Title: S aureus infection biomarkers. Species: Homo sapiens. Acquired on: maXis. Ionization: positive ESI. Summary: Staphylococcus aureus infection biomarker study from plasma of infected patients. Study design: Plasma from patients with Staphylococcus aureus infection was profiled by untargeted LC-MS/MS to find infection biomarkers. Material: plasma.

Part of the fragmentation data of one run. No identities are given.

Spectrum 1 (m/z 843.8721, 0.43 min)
135.0062 6
150.9727 5
196.8651 12
203.0534 23
218.0778 11
254.8227 12
256.8187 7
285.9068 6
314.7704 6
338.7919 5
365.1046 5
370.7419 13
372.7346 12
430.6914 7
542.8889 6
602.9135 25
603.9209 8
728.7910 6
843.8749 100

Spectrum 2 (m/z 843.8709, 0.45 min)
198.8613 6
210.0506 20
256.8200 16
280.0927 8
310.8683 7
432.6988 8
488.6694 5
542.8887 15
602.9137 25
693.9680 7
843.8677 100

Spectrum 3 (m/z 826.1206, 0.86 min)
188.0716 38
189.0729 7
205.0950 10
621.9687 4
622.0315 100
623.0386 14

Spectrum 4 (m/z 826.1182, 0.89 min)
146.0619 4
188.0699 52
189.0756 5
205.0972 9
622.0280 100
623.0304 17
644.0150 3

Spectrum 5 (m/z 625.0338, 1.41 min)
393.9722 5
455.9880 5
475.9928 5
477.9890 7
540.0060 17
541.0081 4
558.0163 6
622.0290 100
623.0311 35

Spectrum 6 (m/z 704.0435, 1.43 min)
582.0240 5
602.0210 14
644.0135 100
645.0067 11
646.0361 6

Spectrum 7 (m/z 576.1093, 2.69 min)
122.0591 6
138.0533 100
139.0536 6
152.0691 10
153.0772 24
154.0531 11
154.0816 9
155.0554 4
168.0621 4
170.0836 10
182.0246 4
195.0262 4
200.0365 73
201.0388 17
202.0313 5
203.0305 6
210.9941 9
240.1476 4
497.4466 4

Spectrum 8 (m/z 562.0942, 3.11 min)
138.0535 82
139.0574 15
185.0503 100
186.0544 8
200.0360 30
290.0753 5
322.0903 9
386.0576 22
392.8456 4

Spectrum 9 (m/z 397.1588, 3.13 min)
106.0683 6
136.9550 5
152.0568 6
187.9702 5
196.9472 5
218.0923 8
304.1106 6
331.2177 6
349.2244 9
355.2144 7
361.1901 12
397.1579 100

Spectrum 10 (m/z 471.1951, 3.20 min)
312.8477 4
435.2164 8
468.2355 4
469.2195 10
471.1957 100

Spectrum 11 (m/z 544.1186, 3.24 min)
92.0471 4
114.0581 4
122.0571 7
129.0997 6
140.0712 9
152.0703 54
153.0700 5
170.0810 6
184.0442 43
185.0505 18
186.0370 4
282.9959 4
306.9936 5
335.1026 10
336.1161 6
349.1613 4
368.0844 100
369.0866 14
370.0768 4
444.9637 5
541.2386 4
541.2712 6
544.1241 4

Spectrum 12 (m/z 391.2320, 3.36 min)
102.9795 6
140.0745 7
149.0221 16
179.0411 6
204.9691 7
250.9877 8
277.9339 6
389.2222 8
389.2462 8
391.2269 100

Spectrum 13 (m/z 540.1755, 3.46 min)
106.0634 100
107.0674 17
128.0513 11
132.0443 15
160.0423 43
173.0722 24
178.0850 40
200.0360 18
201.0649 60
206.0820 27
213.0623 23
217.0600 13
220.1084 12
223.1051 27
232.0636 16
233.0914 13
241.0566 16
247.0810 9
249.0938 20
259.0706 70
260.0768 14
264.0959 38
287.0908 13
290.0871 12
299.0967 10
333.0913 76
334.0905 20
382.1384 9

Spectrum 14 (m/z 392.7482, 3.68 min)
133.0845 16
149.0241 6
177.1154 7
223.0165 7
245.0747 7
249.1001 5
328.1656 7
391.1850 8
391.2311 100

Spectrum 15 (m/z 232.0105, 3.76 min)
106.0509 4
121.0396 4
122.0226 8
133.0397 14
134.0466 100
135.0487 7
136.0076 4
149.0336 73
150.0419 42
151.0474 5
164.0041 7
165.0087 7
181.0057 9
182.0136 11
184.0429 27
199.0301 57
200.0380 62
201.0428 7
232.0111 31

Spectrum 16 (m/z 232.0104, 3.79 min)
105.0463 5
121.0384 6
122.0218 4
133.0391 23
134.0467 100
135.0468 7
136.0079 7
149.0337 73
150.0415 45
164.0037 5
165.0095 7
181.0063 13
182.0120 6
184.0424 32
199.0303 51
200.0368 59
201.0401 6
214.0015 4
232.0104 31

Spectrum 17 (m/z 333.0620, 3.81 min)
136.0779 5
187.0871 5
197.0680 7
198.0807 15
199.0884 8
210.0912 8
212.0942 14
213.0661 6
213.0987 19
214.1076 7
223.0971 5
225.0661 7
226.0736 52
227.0767 17
227.1170 19
229.1019 11
230.0972 8
240.0875 27
241.0598 5
241.0951 100
242.0584 6
242.0986 22
254.1000 5
255.1142 37
256.1113 5
283.1086 23
284.1100 5
333.0575 24

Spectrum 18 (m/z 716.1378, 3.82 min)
123.0336 4
129.1005 4
153.0780 10
175.0589 6
192.0633 34
200.0346 8
207.0500 4
222.0183 48
223.0242 13
238.0013 4
253.9910 49
254.9946 7
285.1123 4
311.0752 9
333.0016 5
333.0609 95
334.0667 11
335.0722 6
368.0450 6
387.0411 4
388.0501 17
389.0480 5
389.0872 4
406.0627 100
407.0675 20
408.0625 4
600.1163 6
681.0840 4

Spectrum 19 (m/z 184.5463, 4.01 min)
94.0653 12
96.0446 3
108.0425 7
109.0453 4
110.0518 4
122.0579 5
134.0388 4
136.0410 24
136.9529 5
137.0173 45
138.0221 11
138.0553 62
139.0610 6
152.0709 6
154.0484 22
165.0119 47
166.0189 100
167.0217 15

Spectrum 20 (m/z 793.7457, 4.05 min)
169.1328 15
183.1478 39
185.0558 14
185.0894 13
197.1291 8
203.0678 11
211.1458 28
213.0867 100
214.0899 16
228.1709 7
230.1164 9
231.0609 10
242.1505 9
256.1283 7
284.1245 66
285.1265 8
302.1395 7
311.2149 7
328.1104 10
339.2009 44
443.1372 18
502.2833 10
514.1782 34
515.1806 10
622.3312 7
763.9305 21
764.4263 15
764.9343 7

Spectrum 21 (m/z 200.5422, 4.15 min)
94.0700 5
105.0462 13
106.0444 7
107.0301 5
110.0566 8
122.0244 6
122.0495 10
125.0089 6
133.0386 21
134.0467 100
135.0505 11
136.0393 24
138.0536 65
139.0576 21
145.0303 5
149.0345 25
150.0443 7
152.0694 14
153.0059 8
154.0458 22
181.0061 23
182.0131 5
199.0303 23

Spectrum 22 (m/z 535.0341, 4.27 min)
144.0843 4
188.0714 32
189.0788 3
201.9633 5
277.9805 4
278.9871 4
293.9575 19
294.9508 4
295.9480 3
300.9938 6
301.9785 12
302.9878 100
303.9900 15
304.9808 6
311.9653 11
319.9915 20
320.9968 5
346.9807 3
347.9656 8
348.9369 3
348.9748 55
349.9786 10
350.9680 7
415.1461 3
535.0367 7

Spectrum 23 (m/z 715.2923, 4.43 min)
110.0699 6
129.1033 6
187.0722 5
255.2063 5
337.1143 100
338.1118 15
339.1237 4
369.0853 6
369.1422 56
370.0868 5
370.1374 14
460.8905 4
570.2382 4
574.2084 4

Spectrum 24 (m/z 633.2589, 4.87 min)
135.1183 7
190.0994 6
206.0802 6
271.1073 19
283.1064 7
299.1384 100
300.1377 27
317.1151 8
327.1288 9
427.1448 16
428.1529 5
462.0810 5
538.2446 5

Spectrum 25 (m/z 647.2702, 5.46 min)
189.1015 4
190.0835 5
205.0965 12
232.9956 6
255.1118 8
269.0971 5
271.1179 7
273.1261 4
281.1260 5
283.1050 7
284.1174 5
285.1245 6
286.1279 6
299.1385 100
300.1427 9
301.1233 23
315.1322 4
321.1403 5
327.1385 10
354.1610 4
411.1711 4
413.1604 6
425.1741 4
441.1650 7
442.1598 4
443.1833 20
444.1882 5
471.2783 6

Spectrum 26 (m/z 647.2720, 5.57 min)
189.0983 3
190.0869 10
205.0965 6
207.1131 4
229.0954 3
255.1127 12
271.1019 4
271.1441 3
273.1207 4
283.1099 3
285.1227 4
299.1367 100
300.1423 19
301.1182 9
327.1315 8
329.1470 6
413.1687 4
441.1576 7
443.1789 8
515.2213 3
647.2711 21

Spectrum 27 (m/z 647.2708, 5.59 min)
115.0389 5
190.0858 6
205.0980 4
255.1138 7
271.1044 3
286.1286 5
299.1378 100
300.1415 19
301.1152 7
327.1335 8
329.1472 4
413.1693 4
441.1633 10
443.1836 8
647.2690 15

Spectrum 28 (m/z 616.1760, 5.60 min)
187.1505 2
264.0926 2
299.1377 2
313.1571 8
498.1522 4
499.1483 3
536.9114 2
543.1634 2
544.1497 2
555.1498 2
556.1661 3
557.1619 54
558.1722 20
559.1637 3
614.1735 5
616.1744 100

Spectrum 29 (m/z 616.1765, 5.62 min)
498.1433 5
555.1589 5
557.1652 75
558.1675 22
559.1594 3
614.1828 4
616.1754 100

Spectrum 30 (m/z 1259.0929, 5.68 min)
101.0744 5
120.0788 20
130.0487 6
136.0729 10
147.0770 14
157.1023 5
169.0941 10
187.1078 8
194.1026 5
216.0912 5
248.1222 25
251.1039 5
263.1061 5
270.1431 21
287.1359 7
330.1600 5
380.1422 6
398.1673 5
398.2026 12
401.2076 5
416.2143 100
417.2151 12
440.2190 15
480.2444 5
539.2993 5
544.2758 6
1129.0670 5
1253.3441 6

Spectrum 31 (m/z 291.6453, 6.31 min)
87.0996 6
91.0538 12
101.0646 5
104.1059 43
112.9917 6
124.9965 22
136.9303 11
140.9878 5
148.9862 6
149.0126 26
162.9458 17
167.0181 8
172.9490 10
180.9605 12
184.0722 100
186.0786 6
190.9635 48
192.9582 8
198.9682 27
210.9669 6
216.9770 63
228.9783 22
234.9876 8
237.9888 7
244.0246 9
258.0298 7
259.9940 6

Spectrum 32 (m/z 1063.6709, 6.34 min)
104.1062 20
184.0724 41
483.2474 4
502.3284 5
520.3389 100
521.3427 26
522.3447 4
526.3282 5
542.3207 9
544.3388 94
545.3426 26
546.3458 5
1063.6708 23

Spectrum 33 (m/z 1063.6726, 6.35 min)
104.1065 31
184.0725 54
185.0772 4
483.2477 11
502.3286 5
520.3398 100
521.3425 27
522.3459 4
526.3298 6
542.3226 26
543.3241 8
544.3395 94
545.3433 26
546.3454 5
1063.6759 14

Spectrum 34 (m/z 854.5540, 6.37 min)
104.1065 35
146.9821 6
483.2486 92
484.2523 24
485.2543 3
542.3217 100
543.3264 27
544.3258 6

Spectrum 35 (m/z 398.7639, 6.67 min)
86.0955 6
115.9608 4
119.0860 7
125.0014 5
133.9708 7
161.1328 5
163.0139 16
165.0219 5
169.0547 6
184.0743 16
209.0622 5
216.9837 9
226.0669 4
284.9657 5
313.2039 5
317.1771 7
319.1956 19
320.1968 14
331.2100 10
335.1890 4
337.2064 100
338.2070 22
339.2078 6
341.1898 6
347.1874 5
355.2127 11
357.2258 5
359.2009 5

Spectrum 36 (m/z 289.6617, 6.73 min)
86.0995 13
102.0918 10
104.1068 24
125.0001 24
164.9917 11
184.0748 70
188.9260 30
196.9312 19
206.9318 30
208.9380 14
214.9402 100
215.9461 13
216.9405 10
226.9409 18
231.9285 21
232.9540 21
233.9196 9
237.9939 39
240.0532 9
240.0996 15
240.9593 15
243.9625 9
252.9531 23
256.0038 90
257.0055 9
270.9678 19
272.9896 12
274.0164 20

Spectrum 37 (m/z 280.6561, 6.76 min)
104.1078 17
112.9894 12
118.9222 11
121.0271 7
121.1041 8
125.0020 18
131.0015 12
136.9312 16
149.0226 100
150.0268 19
154.9444 17
162.9471 31
172.9523 25
180.9599 7
184.0743 79
190.9620 55
192.9602 10
198.9712 10
213.9773 5
216.9815 49
219.0577 8
228.9807 18
246.9936 6
254.9908 6
258.0401 7

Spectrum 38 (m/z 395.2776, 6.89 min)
125.0040 6
132.0726 10
163.0163 12
173.1281 7
184.0722 14
258.0412 6
331.2208 5
337.2058 35
395.2766 100

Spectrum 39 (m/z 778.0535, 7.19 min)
86.0968 5
109.1007 4
121.1023 3
146.9821 100
147.0489 4
163.0167 4
164.9927 6
177.1137 3
184.0724 73
185.0726 3
239.2418 5
263.2379 6
465.2416 9
478.3293 12
479.3364 7
502.3275 15
503.3334 8
575.5050 29
576.5085 13
597.4072 3
597.4890 87
598.4915 25
721.4115 4
721.4857 51
722.4857 10

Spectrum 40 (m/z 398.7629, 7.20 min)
95.0846 3
125.0005 11
163.0168 13
165.0045 4
184.0725 8
216.9816 5
264.2668 5
295.2021 3
313.2043 8
319.1953 19
331.2156 12
332.2163 3
337.2054 100
338.2100 25
339.2118 4
355.2203 6
360.2169 3

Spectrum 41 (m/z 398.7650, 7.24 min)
86.0997 6
110.9768 4
124.9996 13
163.0155 16
164.0148 3
180.9579 4
181.0267 12
184.0723 15
211.1003 3
216.9780 7
295.1998 3
313.2009 4
319.1535 3
319.1936 16
331.2129 11
337.2060 100
338.2108 22
339.2126 6
355.2202 11
356.2223 5
360.2132 4

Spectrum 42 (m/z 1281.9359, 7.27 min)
104.1068 4
184.0736 100
185.0762 6
524.3773 28
525.3734 7
758.5750 30
759.5796 10
760.5777 4
780.5648 7
781.5606 5
1281.9312 5

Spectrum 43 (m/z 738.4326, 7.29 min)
133.0862 13
145.0680 27
147.0478 100
148.0494 7
161.0910 4
165.0574 15
166.0683 4
177.0865 3
177.1096 4
184.0731 43
185.0751 5
189.0928 22
190.1022 5
191.0740 43
191.1317 5
199.0944 4
221.0801 3
222.0903 3
235.0991 23
239.0977 36
240.0965 11
241.0973 5
265.1078 6
277.1492 3
279.1236 6
337.2013 4
541.3000 8
738.4357 4

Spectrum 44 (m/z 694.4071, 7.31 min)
87.0429 6
133.0830 5
145.0680 23
147.0464 100
147.1026 5
148.0439 6
159.0992 5
161.0975 5
161.1179 8
163.0415 5
165.0542 9
177.1058 6
184.0735 41
185.0751 5
189.0710 6
189.0918 9
190.0943 8
191.0716 32
191.1306 5
235.1042 18
239.0987 34
240.0946 8
241.0872 6
299.0591 8
520.3196 4

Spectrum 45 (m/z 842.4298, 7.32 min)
133.0874 13
147.0461 5
177.1100 4
184.0744 12
191.0771 3
281.0486 10
282.0527 4
283.0319 3
283.0548 4
299.0635 100
300.0659 23
301.0613 10
325.0846 5
478.3352 3
502.3339 4
780.5501 4
781.5656 5

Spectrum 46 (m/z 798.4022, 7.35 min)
133.0847 5
147.0471 5
184.0738 100
185.0770 7
281.0517 8
299.0623 58
300.0615 19
301.0595 8
478.3256 4

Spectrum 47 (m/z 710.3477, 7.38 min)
89.0555 5
133.0889 11
146.1208 4
147.0490 9
147.1002 12
163.0795 4
184.0719 49
185.0769 5
187.1329 5
189.0948 5
191.1184 5
225.0403 5
281.0472 10
282.0508 5
299.0609 100
300.0654 15
301.0608 19
302.0560 7
337.2055 9
338.2182 4
407.2332 6
478.3323 15
479.3351 8
502.3326 8

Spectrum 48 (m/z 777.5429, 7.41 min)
86.1003 4
109.1022 5
146.9823 100
161.1308 4
164.9905 3
184.0733 56
245.2274 3
387.2935 5
441.2336 5
465.2404 5
478.3299 15
479.3313 6
502.3321 26
503.3385 7
504.3445 4
575.5028 39
576.5053 9
597.4882 93
598.4960 18
664.2682 5
721.4794 53
722.4869 14
737.4417 3

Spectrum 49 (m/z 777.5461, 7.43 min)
133.0861 3
146.9819 100
163.0137 5
184.0739 56
185.0776 4
239.2391 6
263.2378 4
465.2440 6
478.3364 22
502.3341 20
503.3334 7
575.4416 3
575.5065 37
576.5131 11
597.4880 81
598.4916 19
721.4836 57
722.4814 13

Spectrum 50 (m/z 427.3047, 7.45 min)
125.0008 8
163.0115 5
178.0432 5
182.0485 5
184.0737 15
216.9806 9
264.2671 6
319.1966 11
337.2048 11
351.9945 5
427.3020 100

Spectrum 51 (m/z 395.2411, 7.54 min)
93.0720 3
162.1359 4
174.9931 4
184.0732 7
216.9835 3
264.2620 4
268.1741 3
285.1717 4
297.2602 3
303.1873 13
321.1941 4
335.2089 3
337.2084 5
339.1868 3
357.2795 4
393.2202 13
395.2422 100
